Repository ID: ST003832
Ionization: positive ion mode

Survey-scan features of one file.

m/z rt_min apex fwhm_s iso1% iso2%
231.108 7.92 1.9e5 20 - -
117.068 7.92 1.3e5 8 - -
322.124 7.92 1.1e5 14 - -
488.141 7.92 7.8e4 15 - -
222.043 7.92 6.7e4 36 - -
236.064 7.92 6.4e4 15 - -
146.081 7.92 4.9e4 17 - -
175.035 7.94 7.1e4 21 - -
116.038 7.94 6.9e4 11 - -
175.090 7.94 4.6e4 113 - -
131.045 7.94 3.5e4 12 - -
106.086 7.97 1.1e5 59 - -
230.113 7.97 9.1e4 30 - -
350.101 7.97 5.4e4 15 - -
537.166 7.97 4.9e4 58 - -
116.077 7.97 4.8e4 11 - -
354.042 7.97 4.1e4 9 - -
295.211 7.97 3.8e4 13 - -
161.092 7.97 3.5e4 30 - -
464.081 7.99 2.5e5 39 - -
255.008 7.99 6.8e4 27 - -
366.131 7.99 6.6e4 8 - -
344.115 7.99 5.5e4 6 - -
193.002 7.99 5.2e4 42 - -
116.143 7.99 4.5e4 44 - -
377.118 8.02 9.4e4 22 - -
193.083 8.02 6.0e4 13 - -
236.014 8.02 6.0e4 26 - -
338.101 8.02 5.6e4 7 - -
245.126 8.04 1.6e5 16 - -
163.108 8.04 1.5e5 18 - -
167.052 8.04 1.2e5 9 - -
230.186 8.04 9.9e4 21 - -
152.047 8.04 5.3e4 135 - -
327.079 8.04 4.8e4 28 - -
175.071 8.04 4.4e4 18 - -
198.089 8.04 4.0e4 10 - -
74.023 8.07 1.8e5 13 - -
123.040 8.07 9.0e4 48 - -
164.067 8.07 8.4e4 48 - -
107.065 8.07 7.5e4 18 - -
75.026 8.07 7.1e4 12 - -
147.022 8.07 6.7e4 54 - -
188.035 8.07 5.2e4 10 - -
261.108 8.07 4.4e4 19 - -
232.093 8.07 3.8e4 9 - -
77.027 8.09 2.4e5 15 - -
171.070 8.09 1.8e5 12 - -
178.123 8.09 1.7e5 75 - -
173.066 8.09 1.7e5 13 - -
78.036 8.09 1.0e5 15 - -
156.039 8.09 9.7e4 13 - -
383.153 8.09 7.7e4 12 - -
250.987 8.09 7.1e4 60 - -
218.987 8.09 5.9e4 16 - -
377.140 8.09 4.9e4 10 - -
810.132 8.12 3.8e5 15 30 24
442.977 8.12 2.9e5 13 23 -
279.046 8.12 1.4e5 15 - -
312.996 8.12 1.1e5 13 - -
592.994 8.12 9.5e4 10 - -
153.040 8.12 8.3e4 13 - -
244.129 8.12 5.7e4 18 - -
401.950 8.12 4.8e4 6 - -
166.063 8.12 4.6e4 9 - -
236.998 8.12 3.9e4 29 - -
231.144 8.12 3.8e4 7 - -
212.083 8.14 1.2e5 38 - -
225.048 8.14 7.5e4 10 - -
172.007 8.14 6.8e4 16 - -
361.123 8.14 6.3e4 19 - -
156.991 8.14 5.7e4 40 - -
245.038 8.14 4.3e4 9 - -
229.043 8.17 1.5e5 18 - -
246.022 8.17 8.4e4 15 - -
406.131 8.17 6.4e4 7 - -
449.337 8.17 5.9e4 54 - -
126.066 8.17 3.6e4 28 - -
247.128 8.19 3.6e5 19 - -
130.159 8.19 1.2e5 97 - -
186.059 8.19 8.5e4 15 - -
125.090 8.19 4.8e4 42 - -
347.088 8.22 8.3e4 10 - -
423.182 8.22 8.0e4 27 - -
331.044 8.22 7.1e4 21 - -
167.045 8.24 4.4e5 15 - -
137.035 8.24 3.2e5 15 - -
138.079 8.24 1.4e5 13 - -
216.050 8.24 8.5e4 19 - -
122.081 8.24 8.4e4 19 - -
272.134 8.24 7.5e4 21 - -
325.092 8.24 7.2e4 10 - -
177.088 8.24 7.2e4 13 - -
472.168 8.24 6.7e4 9 - -
255.107 8.24 6.5e4 16 - -
203.056 8.24 6.4e4 16 - -
168.077 8.24 5.7e4 24 - -
238.092 8.24 5.3e4 28 - -
224.113 8.24 4.2e4 10 - -
180.087 8.27 3.9e5 37 - -
326.088 8.27 2.6e5 15 - -
336.092 8.27 2.5e5 31 - -
214.071 8.27 2.1e5 15 - -
276.071 8.27 1.7e5 32 - -
236.150 8.27 1.1e5 18 - -
361.207 8.27 8.2e4 15 - -
369.094 8.27 8.2e4 16 - -
352.087 8.27 5.5e4 19 - -
292.066 8.27 5.0e4 10 - -
203.103 8.29 3.6e5 22 - -
178.071 8.29 2.1e5 21 - -
344.090 8.29 1.6e5 12 - -
386.109 8.29 1.5e5 15 - -
242.087 8.29 9.6e4 13 - -
414.996 8.29 9.1e4 13 - -
378.082 8.29 8.3e4 12 - -
788.614 8.29 8.3e4 49 65 -
189.039 8.29 7.6e4 15 - -
160.060 8.29 7.5e4 22 - -
213.016 8.29 7.3e4 9 - -
342.048 8.29 7.0e4 7 - -
140.071 8.29 6.1e4 9 - -
279.118 8.29 5.2e4 16 - -
362.071 8.29 4.7e4 10 - -
227.076 8.29 4.7e4 15 - -
305.110 8.32 2.1e5 12 - -
414.104 8.32 1.4e5 27 - -
186.076 8.32 1.3e5 18 - -
390.083 8.32 1.1e5 10 - -
472.239 8.32 9.8e4 13 - -
412.065 8.32 8.4e4 12 - -
171.029 8.32 7.8e4 15 - -
311.028 8.32 7.8e4 7 - -
408.106 8.32 6.8e4 7 - -
261.071 8.32 4.6e4 10 - -
391.080 8.34 4.7e5 10 - -
98.984 8.34 3.2e5 13 - -
227.102 8.34 2.8e5 22 - -
413.062 8.34 2.7e5 19 - -
235.062 8.34 2.4e5 15 - -
297.027 8.34 1.8e5 10 - -
336.075 8.34 1.1e5 19 - -
463.031 8.34 1.1e5 10 - -
760.583 8.34 1.0e5 80 56 -
340.104 8.34 1.0e5 12 - -
488.070 8.34 9.7e4 10 - -
119.034 8.34 8.8e4 26 - -
411.104 8.34 8.5e4 16 - -
285.013 8.34 8.1e4 21 - -
471.113 8.34 8.0e4 12 - -
188.019 8.34 7.5e4 19 - -
339.119 8.34 7.5e4 12 - -
380.111 8.34 6.9e4 6 - -
187.041 8.34 6.9e4 13 - -
328.104 8.34 6.3e4 16 - -
440.119 8.34 6.0e4 49 - -
407.039 8.34 5.9e4 7 - -
142.050 8.34 5.7e4 19 - -
308.097 8.34 5.4e4 39 - -
159.046 8.34 5.2e4 9 - -
319.009 8.37 4.7e5 13 - -
332.064 8.37 4.6e5 13 - -
279.071 8.37 4.3e5 18 - -
263.057 8.37 2.6e5 13 - -
441.118 8.37 2.6e5 18 - -
447.072 8.37 2.4e5 21 - -
295.051 8.37 2.3e5 13 - -
275.087 8.37 1.9e5 28 - -
280.070 8.37 1.6e5 15 - -
458.076 8.37 1.6e5 10 - -
202.071 8.37 1.4e5 24 - -
220.081 8.37 1.4e5 52 - -
450.090 8.37 1.0e5 7 - -
321.092 8.37 9.8e4 22 - -
334.982 8.37 9.2e4 10 - -
481.042 8.37 9.0e4 13 - -
352.054 8.37 8.9e4 9 - -
223.027 8.37 8.8e4 7 - -
326.125 8.37 7.6e4 12 - -
315.037 8.37 7.3e4 10 - -
368.098 8.37 7.0e4 43 - -
393.100 8.37 6.4e4 13 - -
786.598 8.37 6.3e4 34 - -
142.086 8.37 5.7e4 58 - -
153.066 8.37 5.4e4 15 - -
383.217 8.37 5.3e4 27 - -
227.055 8.37 5.1e4 15 - -
146.081 8.37 4.9e4 13 - -
337.019 8.39 3.3e5 13 - -
143.045 8.39 2.6e5 31 - -
390.096 8.39 2.2e5 15 - -
158.154 8.39 2.0e5 73 - -
328.087 8.39 2.0e5 13 - -
294.081 8.39 1.9e5 31 - -
232.081 8.39 1.8e5 38 - -
129.035 8.39 1.4e5 13 - -
382.114 8.39 1.2e5 15 - -
428.120 8.39 1.1e5 38 - -
356.118 8.39 1.1e5 16 - -
410.041 8.39 9.8e4 15 - -
